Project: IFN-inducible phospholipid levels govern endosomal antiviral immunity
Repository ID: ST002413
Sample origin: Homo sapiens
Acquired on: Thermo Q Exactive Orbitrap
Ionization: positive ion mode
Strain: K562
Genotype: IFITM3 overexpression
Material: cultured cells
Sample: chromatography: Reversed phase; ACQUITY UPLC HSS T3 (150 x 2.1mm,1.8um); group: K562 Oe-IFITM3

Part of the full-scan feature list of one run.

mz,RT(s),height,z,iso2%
680.425,266,1.7e4,-,-
244.191,266,8.3e3,-,-
184.057,266,7.0e3,-,-
178.159,266,6.3e3,-,-
163.075,267,4.1e4,-,-
176.140,267,3.5e4,-,-
223.064,267,2.5e4,-,-
556.442,267,2.4e4,-,-
401.207,267,1.6e4,-,-
636.399,267,1.5e4,-,-
365.136,267,1.1e4,-,-
297.083,267,1.0e4,-,-
460.294,268,8.7e4,-,-
504.320,268,5.6e4,-,-
380.337,268,4.8e4,-,-
512.416,268,4.3e4,-,-
468.390,268,4.3e4,-,-
357.147,268,4.3e4,1,-
424.363,268,4.2e4,-,-
548.346,268,3.6e4,-,-
363.310,268,3.6e4,-,-
343.154,268,2.5e4,-,-
592.373,268,2.3e4,-,-
360.180,268,9.4e3,-,-
127.128,268,8.4e3,-,-
477.106,268,7.7e3,-,-
182.165,268,6.6e3,-,-
429.290,269,8.7e3,-,-
318.300,270,1.2e4,-,-
200.201,270,1.0e4,-,-
748.541,270,9.2e3,-,-
141.092,271,8.1e3,-,-
126.092,271,7.5e3,-,-
144.982,271,6.0e3,-,-
180.045,271,6.0e3,-,-
526.278,273,1.5e4,-,-
285.290,273,1.1e4,-,-
704.515,273,9.9e3,-,-
235.201,273,6.6e3,-,-
177.139,273,6.5e3,-,-
244.933,273,8.8e3,-,-
321.264,273,8.5e3,-,-
139.050,273,6.0e3,-,-
193.159,273,5.9e3,-,-
127.128,275,7.9e3,-,-
237.137,275,8.9e3,-,-
142.145,275,6.5e3,-,-
288.253,276,2.7e4,-,-
660.489,276,1.8e4,-,-
200.004,277,1.5e4,-,-
216.091,277,9.5e3,-,-
238.228,277,7.1e3,-,-
253.180,277,6.0e3,-,-
278.128,277,6.0e3,-,-
616.463,279,3.6e4,1,-
440.268,279,2.8e4,-,-
708.489,279,1.4e4,-,-
132.181,279,6.7e3,-,-
185.173,279,6.6e3,-,-
227.164,279,6.2e3,-,-
239.164,279,6.2e3,-,-
155.209,279,6.0e3,-,-
495.427,280,9.6e3,-,-
127.127,280,7.3e3,-,-
213.185,280,7.2e3,-,-
235.169,281,1.5e4,-,-
526.278,281,9.6e3,-,-
202.159,281,7.3e3,-,-
317.115,281,7.0e3,-,-
151.123,281,6.9e3,-,-
227.212,281,6.6e3,-,-
612.413,282,9.8e3,-,-
232.145,282,7.0e3,-,-
241.180,282,6.8e3,-,-
166.086,282,5.8e3,-,-
664.463,282,2.7e4,-,-
590.399,282,9.1e3,2,-
204.090,282,6.9e3,-,-
446.237,282,6.8e3,-,-
213.149,282,6.4e3,-,-
572.437,284,4.0e4,1,-
169.178,284,8.6e3,-,-
137.108,284,8.5e3,-,-
183.194,284,7.3e3,-,-
183.102,286,6.1e3,-,-
313.144,286,5.9e4,1,-
546.374,286,2.2e4,2,-
568.388,286,1.9e4,2,-
335.126,286,1.9e4,-,-
156.042,286,7.3e3,-,-
371.197,286,7.0e3,-,-
164.144,286,6.6e3,-,-
179.995,286,6.2e3,-,-
144.982,286,5.8e3,-,-
620.437,287,3.0e4,-,-
132.133,287,2.2e4,-,-
528.411,288,6.4e4,1,-
295.227,288,8.2e3,-,-
211.133,288,5.9e3,-,-
457.303,288,5.8e3,-,-
524.361,289,2.4e4,2,-
339.158,289,2.1e4,-,-
183.194,289,7.9e3,-,-
468.309,290,2.8e4,-,-
1030.688,290,9.3e3,1,-
170.227,290,9.3e3,-,-
238.061,290,8.0e3,-,-
263.237,290,7.4e3,-,-
515.008,290,7.3e3,-,-
227.212,290,7.1e3,-,-
198.160,290,6.8e3,-,-
126.092,290,6.8e3,-,-
187.144,291,7.9e3,-,-
466.175,291,6.4e3,-,-
142.991,291,6.1e3,-,-
484.385,292,6.8e4,1,-
576.411,292,3.7e4,1,-
502.348,292,3.6e4,-,-
366.264,292,1.5e4,-,-
363.955,292,8.3e3,-,-
205.111,292,7.3e3,-,-
162.009,292,6.9e3,-,-
141.092,293,7.6e3,-,-
181.123,293,7.3e3,-,-
300.290,295,7.6e4,1,-
986.663,295,1.9e4,1,-
358.343,295,1.5e4,-,-
235.229,295,7.4e3,-,-
214.180,295,6.8e3,-,-
532.385,295,2.6e4,-,-
502.850,295,2.3e4,-,-
443.306,295,1.5e4,-,-
387.137,295,7.8e3,-,-
491.122,295,6.9e3,-,-
155.101,295,6.6e3,-,-
291.253,295,6.2e3,-,-
301.141,297,6.7e4,1,-
191.070,297,5.7e4,-,-
371.163,297,5.4e4,1,-
942.636,297,4.2e4,1,-
268.263,297,2.8e4,-,-
429.380,297,2.4e4,-,-
167.034,297,1.9e4,-,-
337.213,297,6.7e3,-,-
283.227,297,6.1e3,-,-
440.358,297,8.6e4,1,8
480.335,297,5.0e4,2,-
610.372,297,1.7e4,-,-
190.050,297,1.5e4,-,-
223.097,297,1.4e4,-,-
185.192,297,9.2e3,-,-
317.115,297,7.5e3,-,-
241.049,297,6.9e3,-,-
265.144,297,6.8e3,-,-
291.244,297,6.4e3,-,-
299.258,298,1.1e4,-,-
127.128,298,8.9e3,-,-
185.022,298,6.0e3,-,-
257.267,298,6.0e3,-,-
898.610,299,7.1e4,1,17
458.322,299,5.0e4,2,-
132.141,299,4.4e4,-,-
436.309,299,2.5e4,-,-
856.590,299,1.9e4,-,-
192.074,299,8.1e3,-,-
153.091,299,7.4e3,-,-
129.111,299,7.0e3,-,-
140.068,299,6.9e3,-,-
223.154,299,6.9e3,-,-
184.057,299,6.8e3,-,-
159.042,300,2.6e4,-,-
368.293,300,2.1e4,-,-
127.126,300,1.7e4,-,-
211.110,300,1.6e4,-,-
325.225,300,1.0e4,-,-
213.149,300,6.3e3,-,-
277.216,300,6.0e3,-,-
205.086,301,5.9e4,-,-
457.304,301,5.2e4,-,-
486.356,301,3.7e4,-,-
500.278,301,3.2e4,-,-
500.372,301,2.9e4,-,-
488.359,301,2.6e4,-,-
354.277,301,2.5e4,-,-
204.940,301,8.0e3,-,-
171.132,301,7.7e3,-,-
311.222,302,4.3e4,-,-
328.248,302,2.9e4,-,-
183.183,302,2.2e4,-,-
412.321,302,2.2e4,-,-
255.159,302,2.0e4,-,-
528.294,302,1.9e4,-,-
542.324,302,1.7e4,-,-
379.306,302,1.3e4,-,-
401.287,302,1.2e4,-,-
167.049,302,6.3e3,-,-
396.332,303,7.6e4,1,-
812.565,303,2.9e4,-,-
242.284,303,1.5e4,-,-
437.359,303,1.1e4,-,-
